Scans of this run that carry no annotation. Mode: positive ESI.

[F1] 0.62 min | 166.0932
[77.0412; 0.12 | 91.0552; 0.17 | 95.0544; 0.11 | 103.0564; 1.00 | 104.0600; 0.09 | 105.0471; 0.18 | 120.0833; 0.76 | 121.0851; 0.07]

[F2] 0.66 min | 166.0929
[77.0420; 0.08 | 79.0495; 0.09 | 91.0562; 0.08 | 92.0625; 0.08 | 95.0563; 0.09 | 96.0866; 0.06 | 103.0565; 1.00 | 105.0515; 0.33 | 118.0728; 0.05 | 120.0820; 0.59 | 121.0837; 0.09]

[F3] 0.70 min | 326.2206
[70.0669; 0.16 | 84.9643; 0.11 | 110.0753; 0.09 | 116.0660; 0.14 | 163.0558; 0.14 | 183.1140; 0.09 | 184.0813; 0.08 | 198.1330; 0.09 | 210.0974; 0.10 | 213.1247; 1.00 | 214.1318; 0.08 | 217.0648; 0.08 | 220.1275; 0.12 | 235.0882; 0.08 | 244.0856; 0.14 | 283.0780; 0.16 | 301.2084; 0.08 | 303.1363; 0.14]

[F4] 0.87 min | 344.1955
[70.0669; 0.09 | 72.0871; 0.20 | 86.0983; 0.09 | 102.0555; 0.09 | 103.0559; 0.10 | 116.0732; 0.94 | 127.0927; 0.09 | 142.1060; 0.12 | 162.0806; 0.11 | 181.1012; 0.18 | 201.1199; 0.36 | 202.1274; 0.09 | 227.1032; 1.00 | 228.1194; 0.10 | 229.1275; 0.15 | 240.1580; 0.11 | 245.1921; 0.09 | 329.0014; 0.09]

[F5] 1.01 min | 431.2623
[88.0408; 0.06 | 137.0350; 0.08 | 144.0847; 0.06 | 152.1042; 0.07 | 170.1224; 0.07 | 171.1215; 0.10 | 181.1016; 0.06 | 188.0672; 0.25 | 189.1403; 0.06 | 199.1105; 0.12 | 205.1019; 0.18 | 217.1215; 1.00 | 218.1245; 0.06 | 227.0995; 0.07 | 231.0952; 0.08 | 239.1027; 0.09 | 257.0499; 0.07 | 356.1064; 0.06]

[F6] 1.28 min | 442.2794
[101.0725; 0.08 | 115.0859; 0.11 | 138.0811; 0.09 | 140.0730; 0.11 | 146.0649; 0.08 | 147.0732; 0.09 | 169.1340; 0.17 | 173.1322; 0.07 | 183.1482; 0.08 | 197.1291; 0.13 | 199.1028; 0.07 | 214.1370; 0.09 | 215.1392; 0.12 | 230.1147; 1.00 | 231.1174; 0.07 | 244.1327; 0.33 | 322.0663; 0.08 | 436.3661; 0.08]

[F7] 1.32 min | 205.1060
[91.0602; 0.13 | 115.0543; 0.14 | 117.0636; 0.21 | 118.0676; 0.85 | 119.0718; 0.17 | 128.0589; 0.11 | 130.0672; 0.31 | 132.0837; 0.12 | 133.0866; 0.10 | 142.0659; 0.47 | 143.0755; 1.00 | 144.0804; 0.51 | 145.0890; 0.12 | 146.0634; 0.95 | 159.0954; 0.10 | 160.0742; 0.14 | 170.0586; 0.33 | 188.0715; 0.52]

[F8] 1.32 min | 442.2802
[86.0992; 0.22 | 116.0727; 0.20 | 130.0453; 0.09 | 166.0973; 0.10 | 173.1310; 0.13 | 185.1683; 0.12 | 188.0719; 0.28 | 205.1013; 0.17 | 212.1067; 0.09 | 213.0915; 0.43 | 214.1259; 0.15 | 227.1040; 0.09 | 230.1151; 1.00 | 232.1166; 0.11 | 234.1019; 0.09 | 244.1315; 0.24 | 331.1665; 0.13 | 392.1692; 0.10]

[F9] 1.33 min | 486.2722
[70.0668; 0.06 | 86.0991; 0.09 | 130.0817; 0.06 | 146.0726; 0.06 | 152.1116; 0.06 | 169.1340; 0.05 | 181.1010; 0.05 | 199.1208; 0.07 | 208.0982; 0.17 | 209.1010; 0.06 | 211.1424; 0.06 | 226.1227; 0.06 | 227.0752; 0.05 | 245.1137; 1.00 | 246.1129; 0.17 | 286.2003; 0.06 | 341.1817; 0.09 | 409.4591; 0.05]

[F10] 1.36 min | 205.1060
[91.0587; 0.12 | 103.0560; 0.13 | 105.0715; 0.11 | 115.0554; 0.39 | 117.0625; 0.17 | 118.0683; 1.00 | 119.0715; 0.16 | 130.0674; 0.21 | 131.0725; 0.12 | 132.0840; 0.14 | 142.0676; 0.33 | 143.0764; 0.53 | 144.0812; 0.34 | 146.0611; 0.93 | 147.0668; 0.11 | 159.0908; 0.15 | 170.0638; 0.26 | 188.0722; 0.12]

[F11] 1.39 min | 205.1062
[91.0552; 0.23 | 115.0577; 0.36 | 116.0587; 0.13 | 117.0601; 0.31 | 118.0673; 0.97 | 119.0720; 0.11 | 130.0655; 0.16 | 132.0808; 0.22 | 142.0670; 0.61 | 143.0757; 0.71 | 144.0811; 0.57 | 146.0621; 1.00 | 147.0654; 0.09 | 158.0970; 0.06 | 159.0940; 0.23 | 170.0627; 0.36 | 171.0697; 0.07 | 188.0704; 0.34]

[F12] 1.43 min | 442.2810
[70.0615; 0.08 | 116.0728; 0.13 | 146.0604; 0.11 | 147.0837; 0.11 | 155.1216; 0.09 | 173.1281; 0.19 | 185.1609; 0.13 | 188.0735; 0.12 | 200.1387; 0.09 | 201.1409; 0.07 | 213.0882; 0.25 | 214.1075; 0.07 | 230.1136; 1.00 | 231.1196; 0.21 | 233.0793; 0.06 | 242.1277; 0.06 | 244.1327; 0.29 | 245.1223; 0.11]

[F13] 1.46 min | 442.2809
[70.0684; 0.13 | 86.0993; 0.16 | 146.0572; 0.11 | 147.0757; 0.07 | 173.1278; 0.07 | 183.1482; 0.07 | 185.1649; 0.12 | 188.0728; 0.18 | 196.9143; 0.08 | 212.0788; 0.07 | 213.0912; 0.28 | 227.1095; 0.09 | 230.1161; 1.00 | 231.1222; 0.08 | 244.1316; 0.32 | 254.0534; 0.09 | 329.1743; 0.09 | 439.7680; 0.09]

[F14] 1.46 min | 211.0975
[86.1018; 0.13 | 103.0557; 0.26 | 135.0570; 0.29 | 168.0682; 1.00 | 169.0678; 0.26 | 170.0553; 0.21 | 182.0715; 0.21 | 183.0901; 0.71 | 185.1028; 0.18 | 196.0653; 0.86 | 197.0619; 0.27]

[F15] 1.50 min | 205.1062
[91.0560; 0.40 | 105.0676; 0.07 | 115.0565; 0.42 | 117.0642; 0.18 | 118.0690; 0.59 | 127.0536; 0.08 | 130.0671; 0.39 | 132.0812; 0.45 | 140.0504; 0.12 | 142.0665; 0.41 | 143.0735; 0.72 | 144.0821; 0.55 | 145.0849; 0.18 | 146.0596; 1.00 | 159.0938; 0.17 | 170.0623; 0.50 | 171.0649; 0.07 | 188.0702; 0.34]

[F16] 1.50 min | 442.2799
[70.0668; 0.08 | 84.0502; 0.05 | 86.0959; 0.12 | 169.1423; 0.07 | 184.1156; 0.06 | 185.1722; 0.11 | 205.1012; 0.05 | 212.1531; 0.05 | 213.0854; 0.27 | 228.1004; 0.06 | 230.1155; 1.00 | 231.1190; 0.05 | 244.1285; 0.27 | 245.1070; 0.08 | 257.0695; 0.08 | 277.8725; 0.05 | 291.9003; 0.05 | 406.2410; 0.05]

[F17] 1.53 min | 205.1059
[91.0549; 0.13 | 115.0570; 0.47 | 117.0604; 0.39 | 118.0670; 0.71 | 119.0722; 0.07 | 130.0686; 0.23 | 132.0846; 0.12 | 133.0868; 0.09 | 141.0556; 0.09 | 142.0670; 0.26 | 143.0751; 1.00 | 144.0814; 0.37 | 145.0811; 0.06 | 146.0615; 0.76 | 147.0701; 0.07 | 159.0934; 0.13 | 170.0614; 0.24 | 188.0720; 0.18]

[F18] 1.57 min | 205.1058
[91.0581; 0.23 | 115.0596; 0.48 | 117.0618; 0.43 | 118.0705; 0.62 | 119.0612; 0.15 | 127.0577; 0.12 | 130.0673; 0.18 | 132.0820; 0.65 | 142.0645; 0.62 | 143.0745; 1.00 | 144.0810; 0.57 | 145.0794; 0.11 | 146.0628; 0.98 | 147.0628; 0.15 | 159.0917; 0.32 | 160.0797; 0.14 | 170.0614; 0.52 | 188.0724; 0.27]

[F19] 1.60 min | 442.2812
[70.0655; 0.24 | 86.0980; 0.16 | 87.0982; 0.06 | 133.0586; 0.16 | 155.1135; 0.08 | 173.1279; 0.12 | 184.1118; 0.07 | 185.1665; 0.13 | 197.1274; 0.11 | 200.1385; 0.10 | 204.0164; 0.08 | 213.0864; 0.30 | 226.1445; 0.08 | 227.1136; 0.08 | 230.1160; 1.00 | 231.1243; 0.16 | 244.1311; 0.29 | 325.1163; 0.07]

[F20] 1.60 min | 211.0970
[114.0831; 0.04 | 115.0860; 0.06 | 142.0564; 0.05 | 152.0487; 0.05 | 167.0631; 0.05 | 168.0686; 1.00 | 169.0734; 0.17 | 170.0803; 0.04 | 179.0653; 0.04 | 182.0948; 0.04 | 183.0927; 0.41 | 184.0983; 0.05 | 194.0715; 0.04 | 196.0621; 0.21 | 197.0693; 0.15]

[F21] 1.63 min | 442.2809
[70.0704; 0.06 | 86.0994; 0.12 | 130.0527; 0.04 | 133.0572; 0.05 | 147.0785; 0.04 | 169.1336; 0.13 | 185.1671; 0.21 | 213.0882; 0.26 | 230.1165; 1.00 | 231.1115; 0.08 | 233.0665; 0.05 | 244.1327; 0.18]

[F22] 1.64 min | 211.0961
[118.0519; 0.05 | 124.0400; 0.05 | 133.0425; 0.04 | 140.0504; 0.08 | 142.0552; 0.09 | 152.0488; 0.05 | 168.0695; 1.00 | 169.0680; 0.14 | 171.0544; 0.05 | 173.0944; 0.05 | 179.0569; 0.08 | 181.0754; 0.05 | 182.0868; 0.11 | 183.0932; 0.40 | 184.0915; 0.14 | 195.1300; 0.04 | 196.0633; 0.50 | 197.0744; 0.14]

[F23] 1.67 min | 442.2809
[70.0695; 0.04 | 86.0995; 0.09 | 116.0740; 0.07 | 147.0793; 0.07 | 173.1339; 0.05 | 185.1667; 0.11 | 213.0881; 0.20 | 230.1158; 1.00 | 231.1223; 0.05 | 233.0701; 0.04 | 244.1328; 0.12]

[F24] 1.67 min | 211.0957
[140.0509; 0.06 | 167.0687; 0.04 | 168.0698; 1.00 | 169.0734; 0.14 | 181.0782; 0.10 | 183.0925; 0.39 | 184.0966; 0.07 | 196.0637; 0.46 | 197.0732; 0.18 | 198.0796; 0.05]

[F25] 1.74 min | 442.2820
[70.0690; 0.10 | 86.0981; 0.13 | 130.0529; 0.08 | 147.0777; 0.15 | 169.1337; 0.05 | 173.1283; 0.13 | 185.1691; 0.10 | 213.0904; 0.20 | 227.1068; 0.06 | 230.1159; 1.00 | 231.1175; 0.18 | 244.1321; 0.61]

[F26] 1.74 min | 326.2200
[69.0728; 0.08 | 70.0680; 0.11 | 95.0833; 0.07 | 99.0633; 0.06 | 108.0849; 0.04 | 116.0679; 0.15 | 140.0052; 0.07 | 142.1021; 0.06 | 166.0569; 0.14 | 169.0761; 0.06 | 185.1550; 0.07 | 211.1439; 0.09 | 213.1268; 1.00 | 214.1308; 0.18 | 229.1548; 0.18 | 230.1400; 0.06 | 244.1451; 0.06 | 298.1297; 0.06]

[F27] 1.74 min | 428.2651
[86.0955; 0.14 | 115.0929; 0.07 | 118.0658; 0.07 | 147.0808; 0.32 | 148.0902; 0.08 | 157.1365; 0.10 | 173.1280; 0.07 | 183.1484; 0.08 | 188.1855; 0.07 | 190.0877; 0.07 | 199.1030; 0.08 | 227.1059; 0.10 | 229.1548; 0.13 | 243.0707; 0.07 | 244.1307; 1.00 | 245.1354; 0.11 | 246.0911; 0.07 | 319.2702; 0.12]

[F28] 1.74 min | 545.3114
[74.0757; 0.09 | 102.0490; 0.07 | 119.0847; 0.23 | 185.0943; 0.12 | 199.1069; 0.18 | 201.0865; 0.09 | 203.1047; 0.47 | 215.1391; 1.00 | 216.1525; 0.11 | 217.0835; 0.07 | 230.1116; 0.56 | 244.1297; 0.08 | 298.1848; 0.09 | 314.1351; 0.10 | 316.1838; 0.23 | 320.1136; 0.08 | 331.1617; 0.23 | 332.6880; 0.07]

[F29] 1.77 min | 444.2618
[70.0673; 0.10 | 86.0984; 0.08 | 130.0511; 0.08 | 147.0784; 0.35 | 148.0809; 0.07 | 169.1353; 0.09 | 173.1296; 0.29 | 185.1689; 0.07 | 197.1287; 0.08 | 213.0904; 0.09 | 227.1071; 0.23 | 230.1158; 0.45 | 244.1321; 1.00 | 245.1367; 0.11]

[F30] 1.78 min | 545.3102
[70.0646; 0.08 | 119.0866; 0.10 | 157.0988; 0.06 | 171.1140; 0.06 | 195.0785; 0.16 | 199.1034; 0.06 | 202.1161; 0.06 | 203.1060; 0.21 | 215.1401; 1.00 | 216.1503; 0.09 | 230.1144; 0.88 | 244.1297; 0.07 | 252.1019; 0.09 | 287.1393; 0.10 | 298.1839; 0.08 | 316.1893; 0.33 | 331.1610; 0.22 | 511.2721; 0.06]

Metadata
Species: Pseudomonas aeruginosa
Acquired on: microTOF LC
Study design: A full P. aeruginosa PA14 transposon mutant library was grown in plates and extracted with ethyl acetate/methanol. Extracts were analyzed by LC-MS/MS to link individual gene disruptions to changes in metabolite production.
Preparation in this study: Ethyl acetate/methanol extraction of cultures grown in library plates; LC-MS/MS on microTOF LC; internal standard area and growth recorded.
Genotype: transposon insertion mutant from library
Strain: PA14
Extract: ethyl acetate/methanol
Title: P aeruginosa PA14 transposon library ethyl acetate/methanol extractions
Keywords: proteomics
MassIVE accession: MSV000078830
